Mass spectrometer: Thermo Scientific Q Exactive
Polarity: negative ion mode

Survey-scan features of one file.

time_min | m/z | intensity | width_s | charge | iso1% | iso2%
17.86 | 270.943 | 6.9e5 | 11 | - | - | -
17.86 | 118.993 | 1.7e5 | 2 | - | - | -
17.86 | 119.017 | 1.3e6 | 2 | - | - | -
17.86 | 75.009 | 5.9e5 | 19 | - | - | -
17.86 | 240.947 | 3.1e5 | 10 | - | - | -
17.86 | 228.932 | 2.2e5 | 10 | - | - | -
17.87 | 141.080 | 1.4e6 | 4 | - | - | -
17.87 | 142.074 | 1.9e5 | 3 | - | - | -
17.88 | 140.954 | 1.3e6 | 1 | - | - | -
17.88 | 130.088 | 6.8e5 | 13 | - | - | -
17.88 | 125.900 | 2.7e5 | 4 | - | - | -
17.88 | 157.054 | 2.5e5 | 3 | - | - | -
17.88 | 119.017 | 1.3e6 | 2 | - | - | -
17.88 | 162.960 | 5.4e5 | 10 | - | - | -
17.88 | 73.029 | 4.2e5 | 4 | - | - | -
17.88 | 97.000 | 3.6e5 | 2 | - | - | -
17.88 | 99.038 | 2.4e5 | 2 | - | - | -
17.89 | 131.083 | 8.8e5 | 6 | - | - | -
17.89 | 98.974 | 3.0e5 | 4 | - | - | -
17.89 | 119.077 | 1.7e5 | 6 | - | - | -
17.89 | 100.986 | 7.1e5 | 6 | - | - | -
17.89 | 204.913 | 2.0e5 | 9 | - | - | -
17.90 | 123.902 | 7.4e5 | 8 | - | - | -
17.90 | 96.977 | 1.9e5 | 11 | - | - | -
17.90 | 76.970 | 1.9e5 | 2 | - | - | -
17.91 | 96.940 | 3.4e5 | 5 | - | - | -
17.91 | 156.928 | 2.1e5 | 5 | - | - | -
17.91 | 114.936 | 7.2e5 | 9 | - | - | -
17.91 | 93.035 | 1.7e5 | 11 | - | - | -
17.91 | 157.052 | 1.7e5 | 4 | - | - | -
17.92 | 86.000 | 5.3e5 | 11 | - | - | -
17.92 | 97.000 | 3.7e5 | 3 | - | - | -
17.92 | 188.939 | 2.5e5 | 10 | - | - | -
17.92 | 223.124 | 1.8e5 | 3 | - | - | -
17.92 | 134.973 | 2.0e5 | 8 | - | - | -
17.93 | 116.973 | 3.9e5 | 3 | - | - | -
17.93 | 76.970 | 2.0e5 | 2 | - | - | -
17.94 | 140.951 | 6.3e5 | 3 | - | - | -
17.95 | 112.986 | 5.5e5 | 2 | - | - | -
17.95 | 116.072 | 4.6e5 | 13 | - | - | -
17.95 | 95.980 | 3.2e5 | 11 | - | - | -
17.95 | 417.322 | 3.0e5 | 14 | - | - | -
17.95 | 133.014 | 2.0e5 | 8 | - | - | -
17.95 | 242.080 | 1.8e5 | 8 | - | - | -
17.95 | 119.017 | 1.3e6 | 3 | - | - | -
17.95 | 194.947 | 9.5e5 | 13 | - | - | -
17.95 | 217.003 | 9.1e5 | 11 | - | - | -
17.95 | 145.098 | 8.0e5 | 2 | - | - | -
17.95 | 156.001 | 7.1e5 | 13 | - | - | -
17.95 | 73.029 | 3.8e5 | 2 | - | - | -
17.95 | 156.005 | 3.2e5 | 12 | - | - | -
17.95 | 125.900 | 2.8e5 | 4 | - | - | -
17.95 | 101.061 | 1.8e5 | 10 | - | - | -
17.95 | 122.033 | 1.7e5 | 8 | - | - | -
